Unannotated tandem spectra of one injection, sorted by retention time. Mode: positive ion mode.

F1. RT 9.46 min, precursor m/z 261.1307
168.094 15
184.103 10
230.882 6
231.820 13
259.151 7
261.130 100

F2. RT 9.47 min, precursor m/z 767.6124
163.157 18
185.967 15
216.161 16
223.137 22
251.089 43
262.151 17
290.082 18
290.134 15
308.108 20
308.151 100
308.220 47
309.160 22
484.345 17
767.621 26

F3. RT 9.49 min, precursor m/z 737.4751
95.072 32
185.075 30
267.171 50
308.154 90
308.201 100
365.393 39
368.311 36
368.376 85
368.425 69
408.239 32
474.376 31
575.348 38
575.422 70
575.534 67

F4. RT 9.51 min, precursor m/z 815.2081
147.073 29
149.045 32
221.088 69
227.034 24
239.097 48
281.050 41
285.012 57
286.019 22
299.063 80
300.080 29
355.070 100
356.071 60
357.075 28
359.033 39

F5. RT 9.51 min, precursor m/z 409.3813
102.097 14
121.063 16
137.137 12
213.144 9
249.207 12
253.190 15
259.262 10
280.055 12
333.287 9
339.084 9
351.267 16
368.380 100
368.405 91
369.373 15

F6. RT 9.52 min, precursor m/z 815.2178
149.048 54
167.058 17
221.083 34
225.050 26
239.098 29
266.996 15
279.221 18
281.049 16
299.064 52
355.072 100
383.322 16
415.036 20
647.466 18
813.578 18

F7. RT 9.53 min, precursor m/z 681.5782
111.080 26
125.135 20
183.142 20
209.186 20
217.101 21
220.101 25
221.192 19
262.104 38
264.122 72
282.272 100
300.287 25
515.387 23
648.614 24
666.662 54

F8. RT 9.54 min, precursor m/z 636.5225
150.091 20
163.110 28
190.095 12
190.123 30
192.139 21
209.136 10
216.105 10
218.117 16
220.098 23
236.129 12
262.107 68
264.124 100
265.126 11
280.117 10

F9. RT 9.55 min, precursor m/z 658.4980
320.115 3
416.230 2
432.223 3
434.255 10
544.353 10
546.287 3
546.372 33
546.446 4
547.383 9
656.365 3
656.470 10
656.587 4
656.644 3
658.495 100

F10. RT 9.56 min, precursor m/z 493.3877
165.165 14
204.073 13
206.081 14
240.195 13
269.143 16
290.142 11
307.799 18
309.202 16
318.804 16
363.327 17
381.270 100
382.225 11
382.262 17
493.393 65

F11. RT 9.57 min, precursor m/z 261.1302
126.050 8
130.048 10
218.126 7
261.132 100

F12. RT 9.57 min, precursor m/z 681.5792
190.141 13
192.140 21
220.127 12
235.143 12
255.992 11
264.123 100
264.157 16
264.268 21
282.138 19
282.284 14
300.287 16
511.261 11
666.629 14
679.543 18

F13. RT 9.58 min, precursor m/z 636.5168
149.061 6
150.089 11
163.111 19
190.123 49
191.107 11
192.135 43
193.143 7
218.116 17
225.083 6
225.139 6
236.131 33
264.124 100
265.117 24
633.522 6

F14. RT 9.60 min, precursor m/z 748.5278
211.066 13
274.279 12
323.199 15
475.305 14
554.366 14
554.405 12
576.384 19
666.498 24
666.535 15
688.512 39
689.453 13
745.550 16
746.549 15
748.530 100

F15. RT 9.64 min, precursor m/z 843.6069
217.109 9
276.233 14
541.337 9
649.495 13
665.603 10
731.492 12
745.419 9
761.616 18
761.672 14
783.595 26
783.711 11
784.623 9
784.699 12
843.608 100

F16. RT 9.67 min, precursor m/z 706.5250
98.078 12
177.089 100
178.095 15
193.117 42
194.128 14
265.185 38
266.185 18
337.231 34
338.247 27
380.223 12
497.412 14
499.388 11
594.405 16
706.525 37

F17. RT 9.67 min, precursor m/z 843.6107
163.035 63
170.092 53
211.082 57
311.113 100
319.173 66
323.165 53
367.123 64
418.208 55
431.375 64
498.294 57
503.314 62
512.427 53
665.909 52
783.586 93

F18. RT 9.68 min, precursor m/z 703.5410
177.087 100
237.102 13
265.175 54
266.177 17
286.025 14
313.273 13
337.234 54
338.237 15
339.248 14
409.299 15
417.018 12
594.414 25
701.502 18
703.543 17

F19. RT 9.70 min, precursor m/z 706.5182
128.021 12
134.057 12
177.081 24
193.123 29
239.129 21
303.146 12
337.251 13
337.283 13
353.259 13
492.305 12
550.408 20
702.644 12
704.570 12
706.523 100

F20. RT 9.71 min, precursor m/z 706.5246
177.094 57
193.123 34
260.127 22
263.212 17
265.173 19
318.186 14
336.219 15
362.201 15
482.278 24
540.398 13
550.413 15
594.409 61
595.399 35
706.518 100

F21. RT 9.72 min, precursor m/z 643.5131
177.090 100
178.097 12
191.110 6
193.123 69
194.126 4
209.145 4
337.237 42
338.250 5
353.252 3
497.384 16
498.377 3
499.379 4

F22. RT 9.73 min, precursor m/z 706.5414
177.090 64
277.157 62
306.149 85
318.230 62
336.216 59
362.207 64
363.186 60
438.263 89
482.260 77
550.406 83
594.396 87
594.439 98
595.422 100
704.614 57

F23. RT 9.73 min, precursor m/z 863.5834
247.092 16
293.095 30
311.107 22
311.129 25
312.112 16
367.155 16
460.807 13
537.360 12
751.479 13
803.575 22
804.567 18
860.590 13
861.539 33
863.573 100

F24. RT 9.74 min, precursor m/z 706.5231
123.111 13
184.098 19
216.140 20
237.227 13
260.140 14
318.202 13
380.213 13
418.261 14
438.295 16
482.283 16
594.407 35
595.397 38
703.469 13
706.527 100

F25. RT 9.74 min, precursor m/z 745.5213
225.989 19
236.112 20
277.025 17
306.262 18
309.133 23
316.298 19
318.138 19
335.216 16
634.392 17
701.572 21
702.455 34
741.469 33
743.553 39
745.529 100

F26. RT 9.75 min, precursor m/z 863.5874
125.135 39
257.134 49
265.110 48
266.082 41
293.103 80
311.100 47
322.190 47
325.148 39
337.216 40
803.582 74
804.552 75
861.541 80
861.600 100
861.693 39

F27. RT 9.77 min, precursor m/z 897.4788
107.049 32
149.061 21
163.113 33
205.126 27
415.181 20
472.246 17
563.233 100
564.242 56
565.233 13
619.294 43
620.295 42
675.361 45
676.357 21
711.278 18

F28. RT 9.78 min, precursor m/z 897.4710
159.105 11
163.115 26
415.176 13
471.251 16
563.242 100
564.241 24
565.254 14
619.236 11
619.301 63
675.355 27
675.399 15
676.370 14
729.305 15
732.416 14

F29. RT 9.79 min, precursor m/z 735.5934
163.108 12
279.129 12
335.202 10
391.262 100
392.267 24
409.270 22
410.273 13
521.398 46
522.409 10
523.405 11
539.395 14
577.447 10
623.464 11
651.534 10

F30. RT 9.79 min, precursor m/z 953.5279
149.062 34
163.118 31
415.190 20
527.302 23
563.229 100
564.236 21
619.300 60
620.301 16
621.306 16
675.376 47
731.371 29
731.413 37
732.410 19
732.451 18

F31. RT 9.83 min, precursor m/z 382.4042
102.091 48
102.109 100
116.111 90
158.144 27
200.206 50
256.282 21
270.284 23
284.293 24
317.046 34
326.369 37
354.378 24

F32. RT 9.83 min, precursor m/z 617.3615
109.101 10
194.114 12
219.173 100
220.172 28
247.210 12
259.169 16
275.062 13
333.098 19
333.145 17
351.121 19
396.236 12
540.010 13
569.295 10
615.548 10

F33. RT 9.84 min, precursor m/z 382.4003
129.051 8
158.165 11
242.257 11
312.340 8
315.231 10
324.293 8
324.401 8
380.388 6
382.396 100

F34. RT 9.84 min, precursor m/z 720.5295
189.148 26
193.137 27
222.131 26
340.175 26
452.306 100
453.318 38
496.283 38
502.397 27
548.387 45
548.437 33
564.440 72
564.483 69
566.417 33
608.436 64

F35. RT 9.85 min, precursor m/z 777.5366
95.095 34
165.096 54
193.088 37
221.099 55
265.087 48
267.062 78
267.091 100
285.087 37
285.113 61
340.988 37
391.307 56
515.360 34
718.563 34
775.512 92

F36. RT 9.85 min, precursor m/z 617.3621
219.178 100
220.173 36
259.145 33
329.978 18
333.120 24
335.107 29
351.108 28
395.930 19
476.023 25
540.005 50
558.047 18
561.301 18
569.257 20
615.397 19

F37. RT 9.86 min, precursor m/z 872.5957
319.162 59
362.151 59
391.295 46
393.265 42
420.190 65
436.256 44
518.204 44
649.375 54
763.477 48
812.527 67
812.577 51
813.490 50
813.656 49
870.633 100

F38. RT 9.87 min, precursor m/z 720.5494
278.151 20
280.157 15
324.114 11
324.148 17
392.274 16
436.261 19
452.281 9
452.303 10
496.277 19
496.309 24
497.356 12
608.428 39
609.417 19
720.552 100

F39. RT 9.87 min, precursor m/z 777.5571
184.064 46
195.067 35
220.144 30
265.064 48
267.091 49
281.103 40
285.123 37
391.276 50
663.406 32
665.421 34
718.486 34
775.454 52
775.531 100
775.619 34

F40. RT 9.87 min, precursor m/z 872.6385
97.109 23
290.130 20
362.157 28
363.168 27
420.227 29
593.298 22
700.476 25
760.493 23
810.586 26
812.585 55
812.632 42
813.580 24
813.625 24
870.602 100

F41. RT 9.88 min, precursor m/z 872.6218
161.057 5
288.163 5
316.113 7
360.148 5
362.095 5
362.158 5
380.175 6
700.474 6
812.612 14
812.702 7
813.711 5
815.560 5
870.628 8
872.621 100

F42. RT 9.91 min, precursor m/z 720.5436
260.132 13
278.145 22
324.148 14
372.235 13
436.218 14
436.271 30
452.299 17
496.294 45
497.300 29
548.313 12
548.404 17
608.437 47
609.412 20
720.547 100

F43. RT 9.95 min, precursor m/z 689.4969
102.125 4
213.060 4
218.116 6
223.067 5
267.003 4
297.146 4
403.242 4
465.245 11
466.250 8
577.379 33
578.376 6
579.376 6
686.781 4
689.498 100

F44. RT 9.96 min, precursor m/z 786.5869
146.112 21
157.109 25
207.058 26
272.145 22
279.088 24
394.193 23
429.108 22
445.326 21
674.443 54
674.500 24
675.498 24
783.121 21
784.169 21
784.570 100

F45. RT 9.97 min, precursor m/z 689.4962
175.146 6
221.047 4
253.128 4
277.205 4
447.230 6
465.260 11
465.330 4
577.297 5
577.368 27
577.426 9
578.377 17
579.374 4
623.915 4
689.491 100

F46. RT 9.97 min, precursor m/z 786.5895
107.046 7
184.080 9
279.163 7
376.176 7
480.402 7
562.343 13
621.254 6
674.428 7
674.495 14
675.472 19
731.557 7
783.183 7
784.577 32
786.585 100

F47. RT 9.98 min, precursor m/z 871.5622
290.162 7
380.146 7
493.225 7
533.236 34
533.272 36
534.259 22
535.252 12
592.270 41
593.276 100
593.498 7
594.263 47
595.306 9
868.662 10
871.574 73

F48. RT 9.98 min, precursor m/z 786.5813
107.049 18
207.145 17
219.193 18
281.105 22
323.257 17
356.114 16
394.207 17
451.260 19
672.446 24
674.451 93
675.445 19
675.479 28
677.424 22
784.578 100

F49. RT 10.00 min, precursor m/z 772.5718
111.044 12
131.038 13
180.122 14
207.136 15
312.143 12
322.204 17
335.220 87
391.282 25
424.260 13
425.276 24
555.402 14
575.439 19
770.304 12
772.565 100

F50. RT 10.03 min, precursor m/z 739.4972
115.980 60
188.986 57
195.015 52
391.217 74
391.301 54
494.430 49
521.289 59
521.458 68
735.416 62
735.524 55
735.700 52
736.579 62
737.446 100
737.567 76

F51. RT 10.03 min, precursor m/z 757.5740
125.095 36
167.041 41
320.116 36
364.182 39
374.095 37
399.329 38
433.219 39
515.405 81
516.376 54
516.416 59
533.310 44
645.472 67
646.457 100
692.483 44

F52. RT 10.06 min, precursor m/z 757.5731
111.121 6
134.965 6
161.100 6
319.122 5
427.349 5
503.208 5
516.314 6
516.379 7
645.430 24
645.471 7
646.440 9
646.522 6
697.469 5
757.562 100

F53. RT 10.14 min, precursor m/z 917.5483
476.204 30
501.292 25
506.250 28
529.232 37
589.186 35
589.250 100
589.287 65
590.224 44
590.269 33
590.345 35
591.242 34
675.183 24
675.298 74
676.296 34

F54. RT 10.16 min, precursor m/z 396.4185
102.075 100
102.100 91
147.112 81
156.131 67
158.186 64
167.029 58
170.989 60
172.167 55
172.195 54
176.973 59
189.185 59
228.222 50
301.285 76
313.357 67

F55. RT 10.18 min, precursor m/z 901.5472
117.958 7
142.090 9
180.066 8
195.011 8
313.033 8
529.223 7
531.246 14
589.249 13
607.264 10
608.246 7
625.269 18
841.531 8
842.556 8
901.550 100

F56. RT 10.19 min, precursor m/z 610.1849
149.045 32
167.055 18
221.086 33
239.093 46
240.097 12
241.091 12
267.000 30
281.050 41
285.011 36
299.063 35
355.072 100
356.069 28
357.067 28
400.994 12

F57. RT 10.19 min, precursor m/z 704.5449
190.122 41
245.113 30
286.141 83
287.145 40
304.155 70
322.165 88
323.167 22
350.158 34
351.161 43
434.293 89
462.283 46
463.299 19
546.414 21
704.543 100

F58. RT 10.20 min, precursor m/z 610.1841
147.066 26
149.047 21
221.086 27
239.096 41
266.999 47
281.054 33
282.048 25
285.011 56
286.015 18
287.009 21
299.060 73
355.066 100
356.064 21
357.070 21

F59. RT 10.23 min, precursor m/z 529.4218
132.990 5
153.017 6
164.141 5
165.079 4
185.026 4
217.204 4
377.106 4
497.393 100
498.322 4
498.404 36
498.461 17
498.654 7
499.395 9
499.432 7

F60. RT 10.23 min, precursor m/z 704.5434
190.119 41
191.113 24
281.122 20
286.142 55
286.185 23
304.154 62
322.163 100
350.115 23
350.157 22
434.279 65
435.302 26
462.290 64
463.298 23
592.445 23

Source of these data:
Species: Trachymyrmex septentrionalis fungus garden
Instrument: maXis
Study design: Fungus gardens of the ant Trachymyrmex septentrionalis were extracted and profiled by LC-MS/MS for metabolomics. Samples are numbered fungus garden extracts with no explicit treatment groups, alongside methanol blanks and standard mixes.
Extract: DCM:MeOH 2:1
Material: fungus garden
Method: C18 UHPLC, maXis Q-TOF ESI
Study: 20180213 NSF FGA metadata MassIVE
